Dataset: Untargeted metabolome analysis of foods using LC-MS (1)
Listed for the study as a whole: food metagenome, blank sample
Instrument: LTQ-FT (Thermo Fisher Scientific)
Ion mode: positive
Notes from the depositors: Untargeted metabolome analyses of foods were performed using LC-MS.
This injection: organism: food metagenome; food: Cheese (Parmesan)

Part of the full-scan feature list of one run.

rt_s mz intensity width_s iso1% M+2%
2161 192.069 1.7e4 24 - -
2165 832.491 1.4e5 16 47 -
2165 416.749 1.3e5 20 53 -
2165 419.251 8.8e4 16 - -
2165 638.301 3.5e4 26 87 -
2169 460.618 5.7e5 16 77 -
2169 690.422 2.5e5 12 76 -
2169 484.211 8.1e4 56 23 -
2173 772.459 4.2e5 34 50 -
2173 755.309 3.3e5 19 81 -
2173 785.041 6.3e4 26 146 -
2173 1088.512 6.1e4 26 75 -
2173 521.721 6.0e4 12 - -
2173 965.960 4.0e4 26 - -
2173 578.304 3.4e4 26 - -
2173 627.852 3.4e4 15 - -
2173 459.739 3.2e4 23 - -
2173 548.287 2.5e4 18 - -
2177 956.946 4.5e5 39 89 -
2177 1019.646 6.9e4 18 39 -
2177 1041.638 3.8e4 15 - -
2177 236.127 1.6e4 35 - -
2180 774.474 1.8e5 23 34 -
2180 527.286 1.6e5 23 30 -
2180 532.310 9.9e4 56 32 -
2180 278.113 7.8e4 23 - -
2180 583.468 4.9e4 14 - -
2180 680.377 4.1e4 23 - -
2183 647.880 4.8e5 14 47 -
2183 518.504 4.2e5 14 - -
2183 647.628 3.3e5 14 128 -
2183 518.705 3.3e5 14 - -
2183 615.865 2.9e5 14 47 -
2183 518.305 2.8e5 14 - -
2183 615.614 2.6e5 14 96 -
2183 600.679 2.4e5 11 102 -
2183 518.905 1.8e5 14 - -
2183 492.892 1.2e5 14 - -
2183 493.094 1.2e5 14 - -
2183 492.692 1.0e5 14 - -
2183 863.171 9.3e4 14 - -
2183 529.300 8.8e4 14 - -
2183 486.228 5.8e4 23 - -
2183 451.258 4.6e4 28 - -
2183 507.317 4.2e4 23 - -
2183 417.752 1.6e4 22 - -
2187 245.186 5.6e5 45 13 -
2187 394.208 1.9e5 28 18 -
2187 518.249 1.7e5 16 - -
2187 754.507 6.9e4 52 - -
2187 509.333 5.5e4 14 - -
2191 568.123 4.9e5 17 - -
2191 568.324 4.5e5 17 - -
2191 568.524 3.1e5 17 - -
2191 567.923 3.1e5 17 - -
2191 709.902 2.9e5 17 - -
2191 710.151 2.5e5 17 - -
2191 713.397 2.0e5 24 - -
2191 357.203 1.7e5 16 37 -
2191 568.723 1.5e5 17 - -
2191 943.471 8.4e4 17 65 -
2191 946.543 8.2e4 17 - -
2191 547.250 6.7e4 17 - -
2191 483.070 2.2e4 37 - -
2196 507.197 2.8e5 22 29 -
2196 498.281 7.8e4 26 - -
2196 782.187 7.1e4 17 - -
2196 763.423 6.1e4 25 - -
2196 385.197 4.4e4 25 - -
2196 561.113 3.1e4 13 - -
2201 630.018 6.6e5 18 93 -
2201 473.016 1.9e5 18 - -
2201 472.766 1.9e5 18 - -
2201 742.396 1.7e5 22 31 -
2201 625.661 1.5e5 18 - -
2201 475.174 1.3e5 22 - -
2201 691.893 1.3e5 13 - -
2201 652.439 1.2e5 26 - -
2201 395.739 1.2e5 18 - -
2201 553.717 1.1e5 18 - -
2201 882.250 9.1e4 17 - -
2201 735.208 7.6e4 26 67 -
2201 691.644 7.5e4 18 125 -
2201 937.944 6.9e4 18 - -
2201 328.223 5.4e4 26 - -
2201 942.461 5.1e4 26 84 -
2201 318.165 4.0e4 22 - -
2201 1122.346 3.2e4 26 - -
2201 1125.873 2.5e4 36 - -
2205 591.313 2.4e5 22 35 -
2205 819.914 1.4e5 26 78 -
2205 560.769 1.2e5 26 65 -
2205 876.947 6.2e4 30 88 -
2205 731.400 5.3e4 48 43 -
2205 822.388 4.4e4 22 - -
2205 838.352 3.0e4 30 - -
2205 555.250 1.9e4 22 - -
2209 222.079 8.6e5 30 9 3
2209 628.330 6.1e5 22 33 -
2209 297.126 1.8e5 22 - -
2209 489.747 1.8e5 22 46 -
2209 703.074 1.6e5 25 92 -
2209 642.344 1.4e5 22 - -
2209 843.488 1.3e5 25 - -
2209 843.687 1.2e5 21 - -
2209 466.256 1.0e5 17 - -
2209 844.087 8.4e4 21 - -
2209 443.152 7.0e4 17 - -
2209 603.208 6.5e4 17 - -
2209 353.174 4.4e4 30 - -
2209 759.218 3.9e4 17 - -
2209 334.175 3.4e4 25 - -
2213 544.757 4.1e5 17 68 -
2213 485.787 2.4e5 17 56 -
2213 703.239 2.3e5 25 - -
2213 703.576 1.3e5 30 - -
2213 843.888 1.3e5 21 - -
2213 602.922 1.1e5 21 - -
2213 602.779 9.6e4 21 - -
2213 603.065 8.3e4 25 - -
2213 869.438 5.9e4 25 54 -
2213 567.660 4.4e4 21 - -
2213 394.604 3.7e4 57 - -
2213 447.246 2.9e4 25 - -
2213 761.426 2.3e4 17 - -
2218 850.649 3.6e5 30 55 -
2218 850.482 2.8e5 21 120 -
2218 850.984 2.5e5 26 - -
2218 729.128 2.2e5 21 - -
2218 720.077 2.1e5 21 - -
2218 665.852 2.0e5 30 69 -
2218 638.237 1.5e5 30 - -
2218 1066.500 1.5e5 21 - -
2218 720.415 1.1e5 21 - -
2218 1020.571 1.1e5 35 - -
2218 719.918 1.1e5 26 103 -
2218 851.320 9.9e4 21 - -
2218 1020.964 9.0e4 36 - -
2218 863.897 8.5e4 21 - -
2218 728.983 8.4e4 21 - -
2218 638.116 8.2e4 26 - -
2218 567.434 5.6e4 26 - -
2218 617.213 5.0e4 17 - -
2218 617.503 4.1e4 26 - -
2218 617.643 3.3e4 30 - -
2218 254.121 2.3e4 21 - -
2222 729.416 2.9e5 31 - -
2222 729.271 2.9e5 26 - -
2222 729.557 2.3e5 26 - -
2222 1020.778 1.8e5 21 - -
2222 729.702 1.7e5 30 - -
2222 599.836 1.3e5 13 - -
2222 719.600 1.1e5 17 - -
2222 638.490 9.9e4 21 - -
2222 638.365 9.7e4 35 - -
2222 719.400 9.7e4 17 - -
2222 864.095 9.2e4 17 - -
2222 1020.388 9.2e4 22 - -
2222 360.212 9.1e4 21 - -
2222 780.612 9.0e4 17 89 -
2222 669.377 8.9e4 18 - -
2222 775.564 8.8e4 50 - -
2222 763.730 6.4e4 36 - -
2222 687.680 6.4e4 17 - -
2222 291.156 3.6e4 17 - -
2226 573.685 5.3e5 18 - -
2226 850.311 8.6e4 30 - -
2226 775.189 7.8e4 27 - -
2226 780.438 5.8e4 22 137 -
2226 620.652 5.6e4 18 - -
2226 959.680 5.2e4 21 - -
2226 714.966 4.2e4 17 - -
2231 712.738 4.8e5 36 206 -
2231 1164.561 2.9e5 22 111 -
2231 535.141 1.9e5 31 - -
2231 776.710 1.2e5 22 - -
2231 885.926 1.1e5 27 - -
2231 775.313 1.1e5 31 - -
2231 689.389 1.1e5 22 - -
2231 689.279 7.9e4 50 - -
2231 689.166 7.7e4 36 145 -
2231 583.965 7.2e4 32 - -
2231 750.204 6.4e4 22 - -
2231 591.319 3.9e4 18 - -
2235 641.767 9.2e5 36 - -
2235 641.968 7.4e5 41 - -
2235 641.868 7.2e5 41 - -
2235 528.772 7.1e5 18 64 -
2235 641.667 6.9e5 41 - -
2235 583.608 4.5e5 36 - -
2235 583.516 4.1e5 41 - -
2235 641.567 3.8e5 36 109 -
2235 868.439 2.7e5 35 - -
2235 413.732 2.3e5 23 - -
2235 642.167 2.3e5 27 - -
2235 712.627 1.5e5 36 50 -
2235 775.440 1.4e5 50 - -
2235 660.577 1.0e5 23 - -
2235 967.416 5.8e4 56 - -
2240 801.832 9.4e5 32 63 -
2240 587.841 9.0e5 13 45 -
2240 712.851 8.5e5 32 99 -
2240 587.590 7.4e5 13 98 -
2240 713.299 6.6e5 37 - -
2240 801.708 5.9e5 41 154 -
2240 374.224 5.3e5 23 - -
2240 747.440 5.2e5 18 41 -
2240 802.452 3.8e5 31 - -
2240 783.451 2.9e5 13 - -
2240 583.791 2.7e5 37 - -
2240 583.334 2.1e5 32 - -
2240 647.621 1.6e5 18 - -
2240 468.774 1.5e5 18 - -
2240 534.890 1.4e5 27 68 -
2240 734.084 1.3e5 27 - -
2240 642.267 1.3e5 37 - -
2240 789.173 7.9e4 32 - -
2240 433.127 7.5e4 23 - -
2240 534.806 6.7e4 37 - -
2240 685.831 5.8e4 23 - -
2244 812.294 6.0e5 27 142 -
2244 797.860 4.9e5 23 - -
2244 797.658 4.4e5 23 - -
2244 844.394 4.4e5 31 80 -
2244 798.061 3.7e5 23 - -
2244 583.425 3.0e5 46 - -
2244 974.952 2.8e5 27 - -
2244 665.385 2.6e5 23 - -
2244 812.128 2.4e5 23 71 -
2244 798.261 2.4e5 18 - -
2244 379.208 2.3e5 27 - -
2244 825.730 2.3e5 18 - -
2244 975.148 2.2e5 32 - -
2244 622.226 2.2e5 23 - -
2244 733.861 2.1e5 27 96 -
2244 802.584 2.1e5 23 - -
2244 797.458 2.0e5 23 - -
2244 733.973 1.9e5 37 - -
2244 621.219 1.8e5 23 - -
2244 570.186 1.5e5 18 - -
2244 660.876 1.5e5 32 - -
2244 592.266 1.3e5 18 - -
2244 763.579 1.2e5 18 - -
2244 570.332 1.1e5 23 - -
2244 696.251 1.1e5 27 - -
2244 642.366 1.1e5 32 - -
2244 810.458 4.8e4 36 - -
2244 321.203 3.8e4 27 - -
2244 391.283 3.7e4 246 - -
2249 812.461 8.5e5 27 79 -
2249 433.245 7.8e5 18 - -
2249 665.050 5.3e5 23 - -
2249 696.536 3.9e5 32 - -
2249 664.884 3.8e5 23 85 -
2249 696.680 3.8e5 32 - -
2249 696.395 3.4e5 32 - -
2249 583.699 2.9e5 41 - -
2249 974.751 2.7e5 27 - -
2249 681.893 2.1e5 23 62 -
2249 681.724 2.0e5 19 124 -
2249 664.719 1.9e5 23 - -
2249 818.067 1.8e5 19 - -
2249 974.550 1.8e5 23 - -
2249 609.597 1.8e5 23 - -
2249 975.355 1.3e5 23 - -
2249 609.845 1.2e5 14 - -
2249 603.818 8.1e4 23 - -
2249 609.471 7.4e4 27 - -
2249 493.975 7.2e4 27 - -
2249 997.561 7.1e4 18 - -
2249 775.692 4.8e4 41 - -
2253 621.313 4.1e5 14 - -
2253 696.824 2.9e5 27 - -
2253 817.871 2.0e5 23 - -
2253 535.056 1.9e5 46 - -
2253 796.826 1.7e5 19 - -
2253 708.515 1.5e5 23 - -
2253 541.976 1.2e5 23 - -
2253 609.722 1.1e5 28 - -
2253 682.225 1.0e5 46 - -
2253 697.113 8.0e4 32 - -
2253 519.209 7.6e4 57 - -
2253 846.081 7.0e4 46 - -
2253 493.822 4.9e4 32 - -
2258 562.777 6.7e5 37 - -
2258 562.868 5.0e5 33 - -
2258 803.565 4.0e5 33 - -
2258 773.942 3.6e5 24 - -
2258 803.320 3.1e5 28 - -
2258 687.167 3.0e5 23 53 -
2258 772.936 3.0e5 33 - -
2258 721.243 2.9e5 19 - -
2258 563.052 2.6e5 24 - -
2258 714.166 2.1e5 24 - -
2258 619.354 1.9e5 33 - -
2258 720.740 1.5e5 27 206 -
2258 843.092 1.2e5 50 - -
2258 962.236 1.1e5 37 - -
2258 619.454 1.1e5 33 - -
2258 1120.602 8.5e4 37 - -
2258 673.222 6.1e4 45 - -
2258 665.873 4.0e4 32 - -
2263 714.611 8.0e5 37 - -
2263 562.685 6.6e5 33 - -
2263 714.405 6.5e5 33 - -
2263 618.652 6.0e5 33 112 -
2263 773.818 5.6e5 38 - -
2263 687.948 5.4e5 33 - -
2263 562.594 4.8e5 28 - -
2263 649.740 4.4e5 33 - -
2263 562.957 4.2e5 14 - -
2263 649.648 3.9e5 33 - -
2263 649.555 3.8e5 33 - -
2263 803.440 3.7e5 28 - -
2263 562.503 3.1e5 28 - -
2263 803.687 3.1e5 38 - -
2263 515.796 2.8e5 28 - -
2263 515.879 2.4e5 33 - -
2263 618.549 1.8e5 33 - -
2263 515.711 1.7e5 24 78 -
2263 759.424 1.5e5 33 - -
2263 642.856 1.2e5 24 - -
2263 642.755 1.1e5 33 95 -
2268 714.510 7.7e5 33 - -
2268 714.806 4.0e5 42 - -
2268 619.254 4.0e5 33 - -
2268 595.761 3.1e5 24 - -
2268 635.556 3.1e5 19 - -
2268 700.781 2.7e5 19 - -
2268 650.014 2.5e5 33 - -
2268 595.594 2.1e5 24 - -
2268 729.269 1.8e5 19 - -
2268 650.104 1.5e5 33 - -
2268 549.935 1.4e5 28 - -
2268 550.086 1.2e5 24 - -
2272 579.889 4.8e5 19 - -
2272 649.829 4.0e5 37 - -
2272 595.679 2.8e5 24 - -
2272 515.961 2.4e5 33 - -
2272 550.010 8.6e4 24 - -
2277 652.372 9.4e5 19 - -
2277 868.995 8.1e5 23 180 -
2277 745.714 7.3e5 28 - -
2277 550.310 7.1e5 19 - -
2277 425.217 6.2e5 19 48 -
2277 651.999 6.1e5 23 81 -
2277 628.815 5.6e5 28 - -
2277 1042.804 5.3e5 23 - -
2277 652.624 4.3e5 14 - -
2277 579.778 3.4e5 19 76 -
2277 698.847 2.1e5 19 - -
2277 651.872 1.7e5 28 - -
2277 652.872 1.4e5 23 - -
2277 745.997 1.2e5 14 - -
2277 695.282 9.9e4 24 - -
2282 245.186 9.2e5 18 - -
2282 626.633 8.7e5 28 - -
2282 691.698 8.4e5 28 - -
2282 691.496 6.8e5 32 73 -
2282 628.999 6.3e5 23 - -
2282 626.359 6.2e5 23 - -
2282 691.898 5.4e5 23 - -
2282 595.937 4.6e5 23 - -
2282 768.765 3.9e5 18 - -
2282 691.395 3.8e5 32 - -
2282 574.329 3.8e5 32 - -
2282 628.725 3.7e5 32 - -
2282 574.413 3.6e5 28 - -
2282 782.444 3.4e5 42 - -
2282 689.496 2.8e5 36 - -
2282 596.238 2.5e5 23 - -
2282 628.635 1.9e5 23 - -
2286 768.550 9.4e5 28 - -
2286 688.892 8.7e5 32 71 -
2286 744.796 8.1e5 27 207 -
2286 689.296 8.1e5 32 - -
2286 662.043 7.7e5 32 - -
2286 691.798 7.7e5 28 - -
2286 768.654 7.7e5 28 - -
2286 765.878 7.4e5 32 - -
2286 744.546 7.4e5 32 - -
2286 850.768 7.1e5 27 - -
2286 661.931 6.8e5 32 75 -
2286 626.450 6.6e5 32 - -
2286 628.907 5.6e5 23 - -
2286 626.723 5.6e5 23 - -
2286 688.791 5.3e5 37 - -
2286 595.841 4.7e5 28 - -
2286 790.947 4.3e5 18 97 -
2286 596.041 4.2e5 18 - -
2286 629.089 4.0e5 37 - -
2286 596.139 3.9e5 23 - -
2286 662.377 3.8e5 28 - -
2286 851.333 3.5e5 18 - -
2286 576.499 3.2e5 23 - -
2286 626.815 3.1e5 28 - -
2286 629.182 2.6e5 28 - -
2286 662.489 2.1e5 18 - -
2286 482.172 1.6e5 28 - -
2286 629.275 1.2e5 23 - -
